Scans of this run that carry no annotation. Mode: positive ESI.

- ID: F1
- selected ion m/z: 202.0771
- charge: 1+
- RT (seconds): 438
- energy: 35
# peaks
(56.0660 3),
(72.0804 4),
(86.0960 9),
(105.8698 3),
(128.8595 3),
(148.9381 3),
(202.0769 100)

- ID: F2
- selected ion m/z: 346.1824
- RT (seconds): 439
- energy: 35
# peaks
(60.0552 100),
(75.0256 12),
(93.0361 24),
(234.7313 8),
(277.0643 9),
(304.2298 11)

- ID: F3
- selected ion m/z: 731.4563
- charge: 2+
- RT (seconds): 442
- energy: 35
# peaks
(133.0852 100),
(138.6180 14),
(140.5495 18),
(143.1996 16),
(147.3456 23),
(147.3551 33),
(147.3636 41),
(147.3730 31),
(148.6566 15),
(157.3872 17),
(157.4853 18),
(173.4608 36),
(177.1111 40),
(184.9624 17),
(187.3740 16),
(221.1373 35),
(224.7966 18),
(233.4101 21),
(242.9464 19),
(535.1156 20),
(706.5180 24),
(731.4672 23)

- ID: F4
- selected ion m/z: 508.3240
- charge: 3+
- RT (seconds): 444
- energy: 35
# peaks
(133.0851 100),
(143.7661 30),
(147.4370 34),
(156.9641 35),
(173.4646 66),
(177.1113 90),
(198.5488 34),
(199.2249 30),
(211.3966 35),
(260.1015 34),
(301.6555 38),
(317.4085 34),
(391.4653 41),
(431.5778 40),
(491.4283 98),
(545.9800 40),
(691.4226 48),
(693.3514 43),
(748.4428 42),
(787.9172 42),
(1269.3073 40),
(1313.9089 38)

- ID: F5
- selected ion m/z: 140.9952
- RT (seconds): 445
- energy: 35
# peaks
(57.9345 34),
(60.0553 39),
(72.0440 100),
(91.0777 16),
(91.9782 14),
(102.9560 15),
(116.9713 87),
(117.9795 22),
(137.9886 14)

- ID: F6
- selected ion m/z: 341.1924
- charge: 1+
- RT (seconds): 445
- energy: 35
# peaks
(66.8844 23),
(70.0648 29),
(126.0544 27),
(141.0960 23),
(146.8833 22),
(159.9604 26),
(211.8039 22),
(222.1232 41),
(256.3160 22),
(323.1823 55),
(341.1923 100)

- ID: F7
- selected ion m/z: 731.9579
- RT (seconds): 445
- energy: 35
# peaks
(87.0443 29),
(89.0598 100),
(125.9007 10),
(133.0863 50),
(147.9294 9),
(177.1119 18),
(202.0843 10),
(221.1386 21),
(394.0059 11),
(613.2745 13)

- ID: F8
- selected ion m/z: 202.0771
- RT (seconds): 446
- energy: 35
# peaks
(78.9575 3),
(93.9065 3),
(102.0908 4),
(130.0373 3),
(182.1364 3),
(202.0768 100)

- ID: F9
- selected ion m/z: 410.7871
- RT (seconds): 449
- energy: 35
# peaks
(68.6338 47),
(70.0648 100),
(82.2891 43),
(108.1651 47),
(111.5539 44),
(116.4073 40),
(130.3855 46),
(147.3407 54),
(147.3513 76),
(147.3611 97),
(147.3716 63),
(147.3788 44),
(173.4576 82),
(173.4644 61),
(263.2841 48),
(338.8021 68)

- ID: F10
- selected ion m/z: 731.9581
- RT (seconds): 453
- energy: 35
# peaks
(87.0441 22),
(89.0598 100),
(133.0863 67),
(177.1124 24),
(180.8522 12),
(309.1927 15),
(410.6883 12),
(478.3150 12),
(566.3730 12)

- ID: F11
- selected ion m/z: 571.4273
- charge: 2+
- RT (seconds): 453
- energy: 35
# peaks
(133.0852 100),
(134.0884 28),
(147.3001 34),
(147.3368 39),
(147.3461 43),
(147.3555 59),
(147.3647 50),
(147.3758 33),
(147.3850 30),
(148.4015 31),
(150.0410 28),
(169.3428 27),
(173.4562 34),
(173.4639 53),
(177.1114 73),
(235.1756 28),
(298.6821 34),
(436.0153 30),
(473.3156 36),
(482.1759 36),
(547.0370 36),
(760.3881 35)

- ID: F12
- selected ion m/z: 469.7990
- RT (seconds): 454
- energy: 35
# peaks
(68.9919 29),
(70.0647 100),
(89.0592 66),
(120.9622 32),
(129.1007 31),
(131.0374 35),
(133.0856 31),
(145.1011 28),
(157.0272 33),
(186.1226 30),
(207.7849 32),
(298.1926 29),
(317.7942 31),
(378.3847 31)

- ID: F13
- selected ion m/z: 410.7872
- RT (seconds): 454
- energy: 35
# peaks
(135.0967 100),
(156.9448 85),
(192.0888 93),
(314.7418 85)

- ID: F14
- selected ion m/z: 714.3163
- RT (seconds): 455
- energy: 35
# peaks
(83.9255 35),
(89.0598 97),
(100.0481 29),
(133.0862 100),
(136.0755 81),
(137.0791 41),
(177.1126 43),
(182.9811 33),
(302.2856 34),
(655.7741 36)

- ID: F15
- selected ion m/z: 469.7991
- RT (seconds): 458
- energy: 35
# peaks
(70.0648 100),
(102.0082 61),
(105.9296 69),
(123.1551 70),
(124.0936 71),
(193.2051 77),
(234.9864 67),
(245.1139 68),
(317.7953 86),
(407.7909 79),
(408.8826 78),
(430.1422 68)

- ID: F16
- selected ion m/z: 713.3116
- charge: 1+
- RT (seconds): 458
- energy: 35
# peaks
(89.0599 100),
(94.0737 34),
(97.0502 34),
(166.7933 34),
(239.2771 35),
(301.0938 34)

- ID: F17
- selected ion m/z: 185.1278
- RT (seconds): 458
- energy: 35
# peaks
(115.9634 6),
(116.9712 55),
(117.9790 100),
(139.9871 18),
(140.9950 17),
(143.9583 16),
(161.9688 27),
(173.4619 5),
(185.1276 82)

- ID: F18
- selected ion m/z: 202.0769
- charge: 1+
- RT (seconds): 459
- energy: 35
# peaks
(75.0826 3),
(102.0908 4),
(145.9884 4),
(202.0769 100)

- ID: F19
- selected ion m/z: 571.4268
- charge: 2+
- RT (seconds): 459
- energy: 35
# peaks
(110.3996 15),
(133.0852 100),
(147.3324 17),
(147.3424 34),
(147.3520 43),
(147.3615 51),
(147.3714 34),
(147.3800 22),
(173.4572 29),
(173.4644 35),
(177.1116 37),
(204.4173 21),
(217.7249 22),
(221.1376 29),
(244.5070 24),
(429.1799 30),
(698.7165 27),
(815.4384 30),
(880.7819 24),
(1050.1008 28)

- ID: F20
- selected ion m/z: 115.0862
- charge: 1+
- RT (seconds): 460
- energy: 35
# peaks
(70.0647 100),
(115.0859 5)

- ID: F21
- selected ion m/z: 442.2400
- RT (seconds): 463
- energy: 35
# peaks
(74.0244 21),
(114.0874 20),
(117.0904 100),
(145.0983 24),
(147.8704 20),
(154.1671 22),
(175.1323 56),
(343.7723 24),
(356.6626 23),
(425.3123 25)

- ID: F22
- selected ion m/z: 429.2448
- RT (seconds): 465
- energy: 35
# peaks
(70.0647 100),
(155.0050 7),
(174.9331 8),
(181.9662 7),
(186.1228 26),
(186.9826 8),
(199.0706 14),
(199.9521 10),
(210.9496 8),
(266.2786 7),
(268.1282 11),
(269.9549 8),
(296.1230 82),
(300.1673 8),
(320.9361 8),
(339.1661 10),
(366.1774 16),
(367.1604 50),
(380.7398 9),
(388.3648 9),
(415.9358 9)

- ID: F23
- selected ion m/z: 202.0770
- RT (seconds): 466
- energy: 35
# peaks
(64.9353 3),
(64.9593 3),
(202.0768 100)

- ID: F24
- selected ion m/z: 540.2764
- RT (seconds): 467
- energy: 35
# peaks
(89.0593 97),
(115.0860 50),
(133.0851 65),
(199.0703 94),
(264.0211 61),
(270.1072 100),
(452.2165 52),
(458.3573 48)

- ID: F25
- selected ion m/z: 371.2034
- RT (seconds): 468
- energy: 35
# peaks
(61.9529 29),
(70.0647 100),
(89.0592 44),
(110.1167 26),
(133.0855 33),
(181.8664 32),
(245.9002 32),
(313.8507 32),
(371.2043 90)

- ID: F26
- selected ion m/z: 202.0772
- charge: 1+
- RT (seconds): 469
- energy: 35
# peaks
(87.9259 3),
(97.9099 3),
(102.0908 4),
(145.1187 3),
(202.0769 100)

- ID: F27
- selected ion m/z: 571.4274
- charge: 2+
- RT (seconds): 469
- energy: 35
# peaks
(107.7420 22),
(108.4115 22),
(120.2911 22),
(124.5823 22),
(133.0852 100),
(135.3849 22),
(135.4864 22),
(136.3295 23),
(147.3428 38),
(147.3519 59),
(147.3608 57),
(147.3706 37),
(147.3801 36),
(147.3879 26),
(173.4579 58),
(173.4646 28),
(177.1111 50),
(185.9670 29),
(238.7769 27),
(261.1572 29),
(546.6164 32),
(558.2468 41)

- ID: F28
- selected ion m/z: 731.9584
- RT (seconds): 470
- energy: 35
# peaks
(87.0440 22),
(89.0599 100),
(90.9580 17),
(133.0863 56),
(136.9631 18),
(177.1120 25),
(302.8812 17)

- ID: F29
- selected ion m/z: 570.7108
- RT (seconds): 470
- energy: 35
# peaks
(84.0000 28),
(89.0593 100),
(133.0851 66),
(135.9549 27),
(142.1301 27),
(195.8480 26),
(371.2253 33),
(434.7901 29)

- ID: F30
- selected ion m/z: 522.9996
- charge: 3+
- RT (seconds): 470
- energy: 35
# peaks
(133.0856 88),
(147.3416 45),
(147.3501 47),
(147.3593 100),
(147.3688 66),
(147.3768 40),
(173.4581 70),
(187.4915 36),
(221.1368 38),
(222.9981 35),
(263.0099 42),
(327.4771 41),
(338.3076 37),
(395.7993 42),
(416.9805 48),
(421.7659 38),
(489.8360 44),
(576.1428 42),
(597.2881 41),
(722.7726 47),
(835.4229 40),
(1482.4523 45)

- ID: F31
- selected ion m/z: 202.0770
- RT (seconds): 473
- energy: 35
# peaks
(72.9274 3),
(81.0394 3),
(94.0365 3),
(102.0908 3),
(199.9839 3),
(202.0769 100)

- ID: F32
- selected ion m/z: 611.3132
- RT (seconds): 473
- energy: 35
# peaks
(89.0591 100),
(123.1529 29),
(133.0849 42),
(158.8193 41),
(167.1024 34),
(186.1227 55),
(199.0706 58),
(220.0251 26),
(243.1443 40),
(270.1071 53),
(282.2786 32),
(369.1074 31),
(369.1771 54),
(426.1955 36),
(523.2487 36)

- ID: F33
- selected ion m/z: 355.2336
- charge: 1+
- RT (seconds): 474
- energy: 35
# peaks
(70.0647 32),
(129.1017 100),
(144.0272 32),
(242.1477 42),
(326.7380 39)

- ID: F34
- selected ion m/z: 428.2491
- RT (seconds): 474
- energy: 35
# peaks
(70.0647 100),
(185.1279 94),
(216.2330 57),
(240.7379 59)

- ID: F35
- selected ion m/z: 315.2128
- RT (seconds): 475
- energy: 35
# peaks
(64.9083 29),
(65.0324 18),
(70.0648 59),
(72.0244 17),
(84.9220 20),
(114.0906 32),
(115.0859 22),
(127.0860 30),
(133.9455 19),
(148.1043 19),
(221.0700 22),
(315.2130 100)

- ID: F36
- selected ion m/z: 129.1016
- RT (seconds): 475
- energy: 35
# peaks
(50.8565 29),
(52.2914 25),
(57.4712 27),
(67.6278 28),
(72.0804 100),
(80.0300 26),
(111.3792 32),
(113.5258 30),
(129.1014 67)

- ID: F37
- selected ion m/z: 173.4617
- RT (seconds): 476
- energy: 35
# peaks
(70.9826 34),
(86.0596 100),
(113.0703 62),
(114.0543 68),
(126.9420 37),
(128.0809 39)

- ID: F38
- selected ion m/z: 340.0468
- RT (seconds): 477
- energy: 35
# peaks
(140.9097 77),
(167.0697 91),
(185.9890 86),
(224.9256 100),
(238.9505 89),
(327.2780 81)

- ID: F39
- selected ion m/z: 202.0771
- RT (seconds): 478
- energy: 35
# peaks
(102.0908 4),
(122.1487 3),
(128.1050 3),
(202.0768 100)

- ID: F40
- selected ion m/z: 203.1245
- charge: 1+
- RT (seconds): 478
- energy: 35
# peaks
(55.0541 28),
(58.0650 33),
(83.0601 36),
(87.9176 26),
(100.0865 48),
(101.0704 100),
(127.0976 39),
(160.0687 28),
(180.0041 31)

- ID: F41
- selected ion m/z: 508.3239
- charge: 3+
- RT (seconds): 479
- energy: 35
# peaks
(133.0853 35),
(135.4670 10),
(136.6727 10),
(160.1118 10),
(167.3424 10),
(173.4626 100),
(177.1115 14),
(190.8391 11),
(193.8741 12),
(221.1364 13),
(258.4471 15),
(273.5643 12),
(300.5970 13),
(314.1013 13),
(438.4385 12),
(488.4815 13),
(491.4293 49),
(733.2037 13),
(1196.2773 15),
(1209.9342 14),
(1249.6066 16)

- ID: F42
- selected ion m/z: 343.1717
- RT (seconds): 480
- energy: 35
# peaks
(70.0647 100),
(127.0860 49),
(240.2318 62),
(243.1441 43),
(269.1229 49)

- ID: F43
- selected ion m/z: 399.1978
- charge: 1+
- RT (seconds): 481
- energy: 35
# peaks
(70.0648 100),
(80.9311 34),
(87.0351 31),
(115.0860 53),
(127.8535 32),
(133.9895 30),
(183.9646 35),
(209.9364 32),
(226.1180 46),
(253.1275 47),
(271.1388 56),
(281.7377 32),
(361.8714 33),
(362.3487 35),
(364.1617 61)

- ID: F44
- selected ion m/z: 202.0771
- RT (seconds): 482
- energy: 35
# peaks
(52.0774 4),
(125.0579 3),
(152.9880 3),
(202.0769 100)

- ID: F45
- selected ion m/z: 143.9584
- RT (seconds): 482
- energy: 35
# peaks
(57.9344 43),
(63.0381 36),
(84.0804 84),
(95.8999 40),
(97.0198 37),
(97.1235 39),
(97.1272 36),
(97.1314 36),
(98.0958 63),
(100.0753 79),
(116.9713 100),
(120.9595 40)

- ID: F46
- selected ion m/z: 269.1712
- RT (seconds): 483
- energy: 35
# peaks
(70.0648 44),
(97.1040 19),
(141.0651 45),
(165.1013 25),
(191.1280 22),
(192.1127 26),
(193.0964 74),
(200.1129 52),
(210.1227 21),
(238.0400 20),
(252.1449 42),
(269.1709 100)

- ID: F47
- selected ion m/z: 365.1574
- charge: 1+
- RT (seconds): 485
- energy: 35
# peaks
(233.8767 8),
(238.1913 7),
(246.1897 8),
(248.0799 8),
(285.9930 9),
(365.1570 100)

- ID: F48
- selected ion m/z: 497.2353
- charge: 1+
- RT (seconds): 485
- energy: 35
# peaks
(70.0648 5),
(143.1753 5),
(285.0792 5),
(433.2224 5),
(497.2347 100)

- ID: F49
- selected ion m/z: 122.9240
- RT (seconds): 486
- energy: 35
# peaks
(81.0443 100),
(95.0599 40),
(102.9307 10)

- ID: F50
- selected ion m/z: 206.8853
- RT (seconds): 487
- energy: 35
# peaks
(54.3597 11),
(54.9771 11),
(63.3071 12),
(65.4784 12),
(65.7403 11),
(80.3099 12),
(90.4089 12),
(122.9240 100),
(129.3606 11),
(135.4185 13),
(173.4621 74)

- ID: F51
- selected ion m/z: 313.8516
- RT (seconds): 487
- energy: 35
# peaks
(70.0648 100),
(93.1027 53),
(93.8948 53),
(143.1607 55),
(227.1817 54)

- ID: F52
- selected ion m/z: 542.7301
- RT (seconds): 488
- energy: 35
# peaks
(85.9528 6),
(88.9981 5),
(99.0716 4),
(102.0242 5),
(122.9239 100),
(206.8849 83),
(290.8460 39)

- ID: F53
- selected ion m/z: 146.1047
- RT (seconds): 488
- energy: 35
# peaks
(60.0553 13),
(86.0596 52),
(87.0630 100),
(129.0846 12)

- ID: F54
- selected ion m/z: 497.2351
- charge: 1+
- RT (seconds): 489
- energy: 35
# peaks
(74.9268 3),
(76.8945 3),
(102.9575 3),
(184.9434 3),
(375.6612 3),
(478.9913 3),
(497.2341 100)

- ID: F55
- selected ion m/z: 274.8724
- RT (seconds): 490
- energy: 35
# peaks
(57.4698 5),
(59.8397 6),
(64.7460 5),
(70.3404 6),
(71.4391 5),
(84.6545 5),
(105.6493 5),
(109.2723 5),
(122.9240 100),
(141.3141 5),
(150.4119 5),
(153.3190 5),
(173.4624 29),
(176.1334 5)

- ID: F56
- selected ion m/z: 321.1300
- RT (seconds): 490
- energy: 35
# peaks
(85.9242 18),
(177.1347 16),
(197.1016 15),
(294.8066 20),
(304.8809 17),
(321.1301 100)

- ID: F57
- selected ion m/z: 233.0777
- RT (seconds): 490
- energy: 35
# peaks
(59.4861 48),
(60.0392 47),
(68.1396 47),
(69.1627 45),
(147.3488 62),
(147.3588 94),
(147.3685 77),
(147.3879 63),
(163.3033 50),
(171.7835 50),
(173.4567 61),
(173.4639 100)

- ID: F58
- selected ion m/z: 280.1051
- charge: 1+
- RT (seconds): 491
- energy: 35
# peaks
(153.0637 40),
(219.0563 38),
(220.0594 100),
(240.1642 37),
(278.2833 35)

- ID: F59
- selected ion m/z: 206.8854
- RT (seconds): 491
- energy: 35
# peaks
(52.8200 11),
(53.6884 12),
(59.7214 10),
(64.4154 13),
(65.3830 10),
(70.6062 15),
(72.7957 12),
(75.2328 12),
(93.7436 11),
(122.9239 42),
(148.0560 12),
(173.4635 100),
(183.4989 11)

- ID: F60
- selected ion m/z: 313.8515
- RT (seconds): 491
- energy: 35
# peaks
(70.0646 100),
(77.9962 76),
(112.8470 76),
(204.8638 83)

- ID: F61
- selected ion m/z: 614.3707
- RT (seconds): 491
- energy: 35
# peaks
(89.0591 30),
(123.9923 23),
(128.0100 22),
(136.0307 21),
(169.1886 25),
(204.8509 29),
(205.9696 28),
(527.4547 30),
(614.3649 100)

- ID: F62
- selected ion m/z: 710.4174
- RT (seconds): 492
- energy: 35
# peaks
(89.0599 100),
(112.0313 41),
(133.0859 65),
(199.1563 41),
(354.1712 38),
(422.8654 37),
(440.4039 40),
(710.4229 49)

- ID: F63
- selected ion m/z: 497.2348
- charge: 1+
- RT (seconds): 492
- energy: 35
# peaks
(121.0579 6),
(152.0599 5),
(168.7997 6),
(255.0448 5),
(313.1142 5),
(497.2346 100)

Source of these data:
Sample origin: Homo sapiens
Instrument: Obitrap ID-X Tribrid
Material: tibial bone
Clinical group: deceased body donor
Decomposition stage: Skeletonised
Method: HILIC, positive ESI, metabolomics
Time: 834 days post-mortem
Study: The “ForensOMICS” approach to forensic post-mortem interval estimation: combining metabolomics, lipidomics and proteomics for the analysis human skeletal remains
